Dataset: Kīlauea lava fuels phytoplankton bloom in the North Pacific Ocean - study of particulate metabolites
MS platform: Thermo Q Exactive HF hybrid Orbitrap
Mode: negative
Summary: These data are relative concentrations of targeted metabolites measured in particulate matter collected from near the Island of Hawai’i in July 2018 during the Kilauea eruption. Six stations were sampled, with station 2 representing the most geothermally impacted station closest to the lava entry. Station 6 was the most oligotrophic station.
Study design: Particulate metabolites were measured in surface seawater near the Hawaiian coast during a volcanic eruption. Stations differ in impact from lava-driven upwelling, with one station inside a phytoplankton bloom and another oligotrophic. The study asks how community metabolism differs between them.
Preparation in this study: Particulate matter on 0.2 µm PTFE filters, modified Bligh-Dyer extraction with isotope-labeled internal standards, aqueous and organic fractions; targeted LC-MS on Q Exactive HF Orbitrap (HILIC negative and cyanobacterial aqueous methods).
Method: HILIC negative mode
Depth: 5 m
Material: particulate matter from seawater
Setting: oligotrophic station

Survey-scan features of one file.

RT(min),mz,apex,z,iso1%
5.28,209.9488,6.0e5,-,-
5.28,60.9829,5.7e5,-,-
5.30,146.9651,5.7e5,-,-
5.37,87.0440,3.5e5,-,-
5.44,83.0239,3.6e5,-,-
5.47,60.9831,5.2e5,-,-
5.48,106.0400,1.1e6,-,-
5.48,107.0352,3.6e5,-,-
5.53,194.9054,1.1e6,-,-
5.59,61.1147,3.8e5,-,-
5.59,60.8695,3.4e5,-,-
5.61,172.0067,3.4e5,-,-
5.62,61.9871,3.1e6,-,-
5.64,179.0868,2.6e6,1,7
5.65,180.0936,3.6e5,-,-
5.69,61.9871,3.4e6,-,-
5.81,60.9830,5.6e5,-,-
5.83,61.9871,3.4e6,-,-
5.92,106.0400,8.8e5,-,-
5.92,83.0239,3.3e5,-,-
5.95,61.9871,3.4e6,-,-
5.98,214.0801,3.4e5,-,-
6.03,96.9764,3.7e5,-,-
6.06,60.8695,3.2e5,-,-
6.07,106.0400,1.3e6,-,-
6.07,107.0352,3.4e5,-,-
6.11,60.9831,5.8e5,-,-
6.17,61.9871,3.0e6,-,-
6.22,94.9795,1.4e7,-,-
6.31,61.9871,3.3e6,-,-
6.34,106.0400,7.3e5,-,-
6.34,83.0239,3.4e5,-,-
6.40,60.8694,4.1e5,-,-
6.42,61.9871,3.1e6,-,-
6.45,89.0233,6.0e5,-,-
6.50,79.9562,3.7e5,-,-
6.54,60.9830,5.9e5,-,-
6.59,106.0399,1.1e6,-,-
6.74,96.9590,3.9e5,-,-
6.79,106.0400,1.5e6,-,-
6.79,107.0352,5.1e5,-,-
6.79,83.0239,4.3e5,-,-
6.79,140.9854,3.5e5,-,-
6.79,109.0396,3.2e5,-,-
6.88,61.9871,4.7e6,-,-
6.94,106.0399,1.1e6,-,-
6.94,107.0352,4.1e5,-,-
7.03,106.0399,6.2e5,-,-
7.03,83.0239,3.3e5,-,-
7.06,248.9734,5.5e7,1,2
7.06,166.0536,5.3e6,-,-
7.06,61.9871,4.1e6,-,-
7.06,249.9703,3.4e5,-,-
7.10,96.9764,4.2e5,-,-
7.10,60.8694,4.0e5,-,-
7.13,232.9247,4.2e5,-,-
7.14,74.9926,7.1e5,-,-
7.17,173.9569,3.5e5,-,-
7.19,61.9871,3.1e6,-,-
7.22,208.9342,3.6e5,-,-
7.25,61.9871,3.0e6,-,-
7.27,172.9573,2.9e6,-,-
7.30,154.9466,1.9e6,-,-
7.33,96.9763,3.8e5,-,-
7.39,61.9871,3.2e6,-,-
7.40,169.0976,3.5e5,-,-
7.48,60.9830,5.7e5,-,-
7.50,124.9904,7.8e6,1,3
7.50,126.9971,3.9e6,-,-
7.50,95.9830,3.2e5,-,-
7.51,79.9562,4.9e5,-,-
7.53,61.0006,7.0e5,-,-
7.54,61.0018,4.0e5,-,-
7.56,128.0343,2.1e6,1,5
7.56,60.8695,4.0e5,-,-
7.56,151.0617,3.5e5,-,-
7.61,60.0080,1.8e6,1,7
7.61,162.0414,4.9e5,-,-
7.61,134.9596,3.2e5,-,-
7.64,76.9688,2.5e6,-,-
7.65,61.9960,5.8e5,-,-
7.65,60.9830,5.7e5,-,-
7.65,96.9764,4.9e5,-,-
7.68,232.9246,3.5e5,-,-
7.68,214.0805,3.4e5,-,-
7.70,61.9871,3.5e6,-,-
7.70,139.0155,7.0e5,-,-
7.73,170.9962,9.0e5,-,-
7.73,208.9342,3.4e5,-,-
7.75,60.9918,4.2e8,-,-
7.75,116.9275,1.2e6,-,-
7.75,95.9790,7.4e5,-,-
7.76,106.0399,1.1e6,-,-
7.78,167.0569,3.2e5,-,-
7.79,61.9871,3.6e6,-,-
7.81,60.9829,6.5e5,-,-
7.83,114.9352,5.5e5,-,-
7.86,60.8693,4.3e5,-,-
7.87,61.1149,4.1e5,-,-
7.89,61.0007,6.2e5,-,-
7.90,61.9952,6.2e6,-,-
7.90,123.9011,4.0e5,-,-
7.92,62.9961,4.6e6,-,-
7.95,126.9971,2.1e6,-,-
7.97,134.9596,3.3e5,-,-
8.00,60.9832,7.9e5,-,-
8.04,96.9764,4.1e5,-,-
8.07,61.0022,3.3e5,-,-
8.10,60.9831,6.3e5,-,-
8.10,60.8694,3.8e5,-,-
8.12,106.0400,9.8e5,-,-
8.12,83.0239,4.2e5,-,-
8.15,114.9352,5.2e5,-,-
8.18,60.0079,1.5e6,1,7
8.20,60.8694,3.5e5,-,-
8.21,180.0521,4.9e5,-,-
8.26,156.0117,1.0e7,1,6
8.26,80.9640,1.2e6,-,-
8.26,210.0593,8.1e5,-,-
8.26,214.0796,4.7e5,-,-
8.26,93.0334,3.4e5,-,-
8.29,76.9688,2.0e6,-,-
8.30,132.9834,3.5e5,-,-
8.33,106.0400,5.0e5,-,-
8.41,150.0413,2.0e6,1,5
8.41,180.8264,1.2e6,-,-
8.43,330.8619,3.3e5,-,-
8.44,182.8244,2.3e6,-,-
8.46,392.8198,1.2e6,-,-
8.46,184.8224,1.2e6,-,-
8.46,60.8694,4.1e5,-,-
8.46,214.0803,3.8e5,-,-
8.47,167.8509,6.0e5,-,-
8.49,390.8218,8.4e5,-,-
8.49,394.8179,4.0e5,-,-
8.50,254.8822,2.0e6,-,-
8.52,252.8843,2.0e6,-,-
8.52,332.8597,3.6e5,-,-
8.55,162.8402,6.1e5,-,-
8.58,61.0015,3.2e5,-,-
8.62,178.8435,1.5e6,-,-
8.62,303.6815,1.2e6,-,-
8.62,299.6855,3.3e5,-,-
8.65,267.7356,8.4e5,-,-
8.70,61.0006,6.3e5,-,-
8.70,61.1147,4.1e5,-,-
8.73,160.8422,1.1e6,-,-
8.73,226.7607,4.5e5,-,-
8.75,128.0343,3.5e5,-,-
8.76,265.7376,2.2e6,-,-
8.76,261.7417,8.4e5,-,-
8.79,222.7647,2.4e6,-,-
8.79,224.7627,1.9e6,-,-
8.79,220.7666,1.1e6,-,-
8.79,278.7164,4.4e5,-,-
8.79,280.7144,4.3e5,-,-
8.81,180.8415,1.5e6,-,-
8.82,80.9156,1.5e8,-,-
8.82,78.9177,1.2e8,-,-
8.82,60.8694,3.8e5,-,-
8.82,292.0050,3.1e5,-,-
8.84,262.7388,1.8e7,-,-
8.84,142.9163,5.5e6,1,2
8.84,140.9184,5.2e6,-,-
8.84,158.8443,5.8e5,-,-
8.84,177.8689,3.2e5,-,-
8.92,266.7347,7.6e6,-,-
8.93,264.7367,1.9e7,-,-
8.93,260.7409,5.7e6,-,-
8.93,263.7396,2.2e6,-,-
8.95,268.7324,8.0e5,-,-
8.95,95.9790,4.1e5,-,-
8.95,446.5587,3.3e5,1,22
9.00,305.6795,7.8e5,-,-
9.03,169.8489,7.3e5,-,-
9.04,60.9831,5.2e5,-,-
9.04,139.0156,5.2e5,-,-
9.11,182.8244,2.5e6,-,-
9.11,184.8224,1.2e6,-,-
9.12,76.9902,3.3e5,-,-
9.14,180.8264,1.2e6,-,-
9.14,90.9702,1.1e6,-,-
9.17,296.6876,2.4e6,-,-
9.17,298.6861,1.8e6,-,-
9.17,106.0399,7.4e5,-,-
9.17,300.6839,6.7e5,-,-
9.18,102.9876,3.2e5,-,-
9.20,337.9064,9.9e5,-,-
9.20,339.9045,4.3e5,-,-
9.23,60.9831,4.4e5,-,-
9.25,61.1147,3.3e5,-,-
9.26,123.9010,6.7e5,-,-
9.26,259.7317,3.3e5,-,-
9.29,74.9926,2.0e6,-,-
9.29,346.8722,7.7e5,-,-
9.29,348.8700,5.5e5,-,-
9.29,132.9834,3.4e5,-,-
9.29,60.8695,3.4e5,-,-
9.31,114.9352,3.3e5,-,-
9.32,178.8147,5.0e5,-,-
9.37,128.8910,5.0e5,-,-
9.42,106.0400,7.2e5,-,-
9.42,167.8360,5.1e5,-,-
9.42,171.8309,3.2e5,-,-
9.43,169.8333,6.1e5,-,-
9.46,132.8669,2.3e6,-,-
9.48,129.8919,1.0e6,-,-
9.49,134.8937,1.7e6,-,-
9.51,172.8410,7.1e5,1,14
9.51,61.0007,5.2e5,-,-
9.52,155.9103,1.9e6,1,12
9.52,134.8641,1.6e6,-,-
9.52,174.8386,1.1e6,1,14
9.54,136.8622,6.9e5,-,-
9.54,136.8907,6.0e5,-,-
9.54,159.9047,3.5e5,-,-
9.60,131.8890,2.9e6,-,-
9.62,110.9249,8.7e5,-,-
9.63,230.9039,5.6e5,1,21
9.65,129.8920,3.5e6,-,-
9.65,206.8455,3.5e5,-,-
9.66,244.0827,3.8e5,-,-
9.68,106.0400,4.3e5,-,-
9.70,222.8148,7.1e5,-,-
9.70,228.8061,5.9e5,1,24
9.71,224.8118,1.6e6,1,24
9.74,166.0363,5.1e5,-,-
9.76,92.9588,6.5e5,-,-
9.77,208.9343,2.3e6,-,-
9.79,210.9314,1.0e6,-,-
9.85,312.9088,4.8e5,-,-
9.86,330.9194,3.5e5,-,-
9.94,136.8797,3.4e5,-,-
9.95,106.0400,7.4e5,-,-
9.95,258.9212,3.4e5,-,-
10.03,154.9466,3.5e5,-,-
10.05,233.9242,3.4e5,-,-
10.06,286.9123,1.6e6,-,-
10.06,112.9221,1.4e6,-,-
10.06,78.9177,1.1e6,-,-
10.06,212.9397,7.2e5,1,14
10.08,232.9246,2.3e6,-,-
10.08,98.9657,8.1e5,-,-
10.08,288.9093,7.0e5,-,-
10.08,172.9573,4.2e5,-,-
10.08,310.9025,3.9e5,-,-
10.09,133.8860,2.7e6,-,-
10.09,292.8918,4.6e5,-,-
10.09,364.8896,4.5e5,-,-
10.09,136.8798,4.0e5,-,-
10.18,155.0011,1.5e6,-,-
10.20,212.9477,3.4e5,1,15
10.21,126.9026,5.2e5,-,-
10.25,338.0060,4.0e5,1,19
10.28,244.0828,6.1e6,1,11
10.28,61.9871,9.0e5,-,-
10.28,150.0552,3.3e5,-,-
10.29,246.0574,1.5e6,-,-
10.31,94.9239,6.1e5,-,-
10.32,106.0399,8.1e5,-,-
10.32,196.0645,5.8e5,-,-
10.32,248.0544,5.4e5,1,9
10.34,110.9250,2.0e6,-,-
10.34,96.9687,1.9e6,-,-
10.34,62.9961,6.9e5,-,-
10.37,289.0700,4.1e5,1,10
10.48,78.9177,7.5e5,-,-
10.48,70.9449,4.6e5,-,-
10.54,136.8798,4.7e5,-,-
10.55,112.9221,1.6e6,1,12
10.55,72.9419,4.9e5,-,-
10.57,92.9269,9.4e5,-,-
10.58,133.8860,3.2e6,-,-
10.62,94.9239,6.4e5,-,-
10.77,94.9239,5.8e5,-,-
10.79,87.9714,4.9e5,-,-
10.83,167.0203,3.3e6,1,5
10.87,135.8831,6.0e5,-,-
10.87,193.9786,5.6e5,-,-
10.88,232.9247,1.0e6,-,-
10.88,195.9757,7.3e5,-,-
10.88,144.9690,4.4e5,-,-
10.88,288.9094,3.7e5,-,-
10.88,210.9314,3.6e5,-,-
10.90,72.9419,2.0e6,-,-
10.90,286.9123,8.1e5,-,-
10.90,89.9685,8.0e5,-,-
10.90,197.9727,4.0e5,-,-
10.91,162.8417,6.2e5,-,-
10.91,164.8389,6.1e5,-,-
10.93,128.8912,2.0e8,1,12
10.93,132.8853,9.2e7,1,9
10.93,74.9390,3.7e5,-,-
10.94,144.8688,9.1e6,-,-
10.94,146.8658,9.0e6,-,-
10.94,148.8629,2.8e6,-,-
10.94,142.9719,1.2e6,-,-
10.94,87.9715,1.1e6,-,-
10.94,136.8798,1.1e6,-,-
10.94,256.7673,7.1e5,-,-
10.94,258.7643,4.5e5,-,-
10.94,150.8598,3.9e5,-,-
10.94,254.7702,3.9e5,-,-
10.96,70.9449,2.4e6,-,-
10.96,140.9749,1.3e6,-,-
10.97,203.0558,3.2e5,-,-
11.00,135.0289,4.1e5,-,-
11.05,224.8119,8.3e6,1,25
11.05,222.8147,4.3e6,1,25
11.05,110.9250,3.5e6,1,14
11.05,228.8062,2.9e6,1,22
11.05,126.9026,1.1e6,-,-
11.05,188.8794,7.9e5,-,-
11.05,114.9193,6.2e5,1,7
11.05,186.8822,5.3e5,-,-
11.05,138.9201,3.4e5,-,-
11.07,96.9687,3.3e6,-,-
11.07,134.8642,1.7e6,-,-
11.07,98.9657,1.4e6,-,-
11.07,136.8622,7.3e5,-,-
11.07,168.9159,4.4e5,-,-
11.07,170.9131,3.6e5,-,-
11.08,134.8937,1.1e6,-,-
11.08,169.8334,4.7e5,-,-
11.08,136.8907,3.4e5,-,-
11.08,167.8361,3.3e5,-,-
11.10,80.9157,4.0e6,-,-
11.10,78.9177,3.6e6,-,-
11.10,61.9871,1.2e6,-,-
11.10,94.9559,6.7e5,-,-
11.13,108.9364,6.5e5,-,-
11.13,155.0585,3.4e5,-,-
11.14,92.9588,1.7e6,1,12
11.14,178.8147,3.7e5,-,-
11.21,150.9496,4.3e5,-,-
11.22,248.9734,2.4e7,-,-
11.25,124.0064,2.0e6,1,3
11.29,128.0315,7.6e5,-,-
11.30,106.0400,7.5e5,-,-
11.30,107.0352,4.0e5,-,-
11.33,123.9011,6.6e5,-,-
11.35,134.8937,4.2e5,-,-
11.46,61.9871,1.3e6,-,-
11.46,60.9831,3.6e5,-,-
11.52,106.0400,8.5e5,-,-
11.57,145.0610,1.0e6,1,6
11.58,60.9830,3.6e5,-,-
11.60,249.9768,5.1e5,-,-
11.60,197.8075,3.8e5,-,-
11.61,267.0725,7.2e6,1,10
11.61,166.0536,5.9e5,-,-
11.61,208.9344,4.9e5,-,-
11.63,94.9795,4.6e6,-,-
11.63,352.1463,4.5e5,-,-
11.65,353.1497,3.2e6,-,-
11.65,389.1265,2.5e6,-,-
11.65,76.9688,9.3e5,-,-
11.65,391.1233,7.5e5,-,-
11.65,433.0760,5.1e5,-,-
11.65,435.0739,4.6e5,-,-
11.71,219.0508,4.0e5,-,-
11.72,129.0183,3.3e5,-,-
11.75,61.0005,4.5e5,-,-
11.77,106.0400,5.5e5,-,-
11.82,165.0186,6.4e5,1,11
11.86,60.9829,4.4e5,-,-
11.89,98.9657,9.6e5,-,-
11.96,132.9834,8.8e5,-,-
11.99,132.8669,9.2e5,-,-
11.99,60.9830,4.2e5,-,-
12.05,174.8892,3.8e5,-,-
12.10,106.0400,5.1e5,-,-
12.13,165.0187,1.4e6,1,8
12.13,121.0285,5.4e5,-,-
12.21,351.0415,2.0e6,1,10
12.21,115.0026,1.7e6,1,5
12.21,71.0126,7.0e5,-,-
12.27,132.9834,9.7e5,-,-
12.27,106.0400,9.5e5,-,-
12.39,60.9832,4.2e5,-,-
12.42,146.0450,4.1e6,1,7
12.42,128.0343,5.9e5,-,-
12.42,102.0549,5.1e5,-,-
12.44,317.0551,1.2e6,1,13
12.44,186.0253,4.6e5,-,-
12.48,389.1265,1.3e6,-,-
12.48,132.8669,9.2e5,-,-
12.48,391.1231,4.3e5,-,-
12.50,353.1497,3.2e6,-,-
12.50,352.1464,4.4e5,-,-
12.50,61.1146,3.1e5,-,-
12.59,132.9834,1.1e6,-,-
12.65,132.0291,4.2e5,-,-
12.67,106.0400,1.4e6,-,-
12.67,107.0352,6.2e5,-,-
12.67,60.9828,4.5e5,-,-
12.68,108.9364,3.4e5,-,-
12.70,132.0293,7.9e5,-,-
12.78,61.0009,4.5e5,-,-
12.79,106.0400,1.2e6,-,-
